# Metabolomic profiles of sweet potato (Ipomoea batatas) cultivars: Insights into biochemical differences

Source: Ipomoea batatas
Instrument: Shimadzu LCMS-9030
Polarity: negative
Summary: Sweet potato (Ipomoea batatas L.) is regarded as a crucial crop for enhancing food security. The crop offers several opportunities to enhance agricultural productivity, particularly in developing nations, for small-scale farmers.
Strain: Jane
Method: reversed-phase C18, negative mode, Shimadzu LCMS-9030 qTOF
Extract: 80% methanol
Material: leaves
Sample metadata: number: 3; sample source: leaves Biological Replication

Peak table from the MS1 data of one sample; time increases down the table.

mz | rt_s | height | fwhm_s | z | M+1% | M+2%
481.350 | 454 | 1.5e3 | 3 | - | - | -
482.514 | 454 | 1.3e3 | 5 | - | - | -
482.203 | 454 | 1.9e3 | 4 | - | - | -
635.252 | 454 | 1.2e3 | 7 | - | - | -
482.922 | 454 | 1.5e3 | 10 | - | - | -
445.531 | 454 | 2.0e3 | 1 | - | - | -
557.839 | 454 | 1.6e3 | 3 | - | - | -
558.915 | 454 | 1.0e3 | 3 | - | - | -
986.508 | 455 | 2.1e3 | 8 | - | - | -
481.864 | 455 | 2.0e3 | 3 | - | - | -
445.747 | 455 | 2.0e3 | 2 | 3 | 55 | -
564.181 | 455 | 2.0e3 | 8 | - | - | -
691.261 | 455 | 1.9e3 | 11 | - | - | -
482.703 | 455 | 1.5e3 | 5 | - | - | -
483.363 | 455 | 1.4e3 | 5 | - | - | -
446.388 | 455 | 1.4e3 | 5 | - | - | -
445.852 | 455 | 1.3e3 | 2 | - | - | -
481.510 | 455 | 1.6e3 | 8 | - | - | -
482.462 | 455 | 1.5e3 | 1 | - | - | -
481.693 | 455 | 1.5e3 | 4 | - | - | -
552.206 | 455 | 1.2e3 | 7 | - | - | -
483.093 | 455 | 1.1e3 | 12 | - | - | -
482.154 | 455 | 1.1e3 | 6 | - | - | -
576.183 | 455 | 1.1e3 | 6 | - | - | -
445.697 | 455 | 2.5e3 | 3 | - | - | -
600.158 | 455 | 2.4e3 | 8 | - | - | -
556.095 | 455 | 2.1e3 | 9 | - | - | -
445.897 | 455 | 1.8e3 | 2 | - | - | -
445.463 | 455 | 1.5e3 | 2 | - | - | -
558.046 | 455 | 1.4e3 | 3 | - | - | -
446.010 | 455 | 1.3e3 | 2 | - | - | -
445.775 | 455 | 1.2e3 | 2 | - | - | -
482.723 | 455 | 2.0e3 | 6 | - | - | -
482.646 | 455 | 1.6e3 | 9 | - | - | -
482.171 | 455 | 1.5e3 | 2 | - | - | -
545.289 | 455 | 1.3e3 | 3 | - | - | -
482.594 | 456 | 1.6e3 | 9 | - | - | -
617.234 | 456 | 2.6e3 | 8 | - | - | -
481.850 | 456 | 2.1e3 | 5 | - | - | -
446.132 | 456 | 1.7e3 | 1 | - | - | -
445.908 | 456 | 1.5e3 | 2 | - | - | -
410.240 | 456 | 1.3e3 | 13 | - | - | -
136.892 | 456 | 1.3e3 | 7 | - | - | -
445.761 | 456 | 1.3e3 | 3 | - | - | -
483.025 | 456 | 1.2e3 | 2 | - | - | -
398.133 | 456 | 4.4e3 | 5 | - | - | -
481.946 | 456 | 2.5e3 | 2 | - | - | -
556.978 | 456 | 2.2e3 | 2 | - | - | -
453.283 | 456 | 1.6e3 | 7 | - | - | -
481.817 | 456 | 1.6e3 | 6 | - | - | -
643.400 | 456 | 1.3e3 | 4 | - | - | -
445.633 | 456 | 1.3e3 | 3 | - | - | -
445.567 | 456 | 1.1e3 | 2 | - | - | -
400.130 | 456 | 1.6e3 | 6 | 1 | 37 | -
494.108 | 456 | 1.1e3 | 6 | - | - | -
481.213 | 457 | 1.8e3 | 2 | - | - | -
483.627 | 457 | 1.1e3 | 2 | - | - | -
481.167 | 457 | 2.5e3 | 2 | - | - | -
642.397 | 457 | 2.4e3 | 5 | - | - | -
481.637 | 457 | 1.9e3 | 1 | - | - | -
484.115 | 457 | 1.7e3 | 2 | - | - | -
399.135 | 457 | 1.4e3 | 5 | - | - | -
481.803 | 457 | 2.7e3 | 1 | 3 | 77 | -
482.362 | 457 | 2.4e3 | 7 | - | - | -
482.778 | 457 | 1.9e3 | 10 | - | - | -
602.163 | 457 | 1.5e3 | 6 | - | - | -
557.191 | 457 | 1.7e3 | 3 | - | - | -
484.042 | 457 | 1.7e3 | 1 | - | - | -
427.164 | 457 | 1.6e3 | 8 | - | - | -
481.831 | 457 | 1.2e3 | 3 | - | - | -
483.834 | 457 | 2.7e3 | 3 | - | - | -
482.086 | 457 | 2.7e3 | 2 | - | - | -
482.802 | 457 | 2.3e3 | 7 | - | - | -
481.721 | 457 | 2.1e3 | 12 | - | - | -
585.202 | 457 | 2.0e3 | 7 | - | - | -
481.769 | 457 | 1.9e3 | 4 | - | - | -
408.162 | 457 | 1.9e3 | 8 | 1 | 37 | -
556.542 | 457 | 1.7e3 | 3 | - | - | -
483.652 | 457 | 1.5e3 | 5 | - | - | -
445.337 | 457 | 1.4e3 | 6 | - | - | -
255.180 | 457 | 1.2e3 | 2 | - | - | -
566.195 | 457 | 1.2e3 | 5 | - | - | -
483.701 | 457 | 1.2e3 | 3 | - | - | -
445.983 | 457 | 1.1e3 | 3 | - | - | -
556.129 | 458 | 2.4e3 | 4 | - | - | -
481.185 | 458 | 2.3e3 | 3 | 2 | 33 | -
483.515 | 458 | 1.9e3 | 3 | 2 | 44 | -
484.148 | 458 | 1.8e3 | 4 | - | - | -
484.217 | 458 | 1.5e3 | 5 | 2 | 81 | -
484.584 | 458 | 1.5e3 | 3 | 1 | 38 | -
481.785 | 458 | 1.3e3 | 3 | - | - | -
484.364 | 458 | 1.1e3 | 6 | 3 | 114 | -
481.937 | 458 | 2.3e3 | 3 | - | - | -
484.388 | 458 | 1.9e3 | 5 | 3 | 62 | -
555.598 | 458 | 1.6e3 | 2 | - | - | -
557.394 | 458 | 1.5e3 | 2 | - | - | -
484.821 | 458 | 1.5e3 | 3 | - | - | -
483.544 | 458 | 1.5e3 | 4 | - | - | -
482.222 | 458 | 1.5e3 | 5 | - | - | -
483.755 | 458 | 1.5e3 | 7 | - | - | -
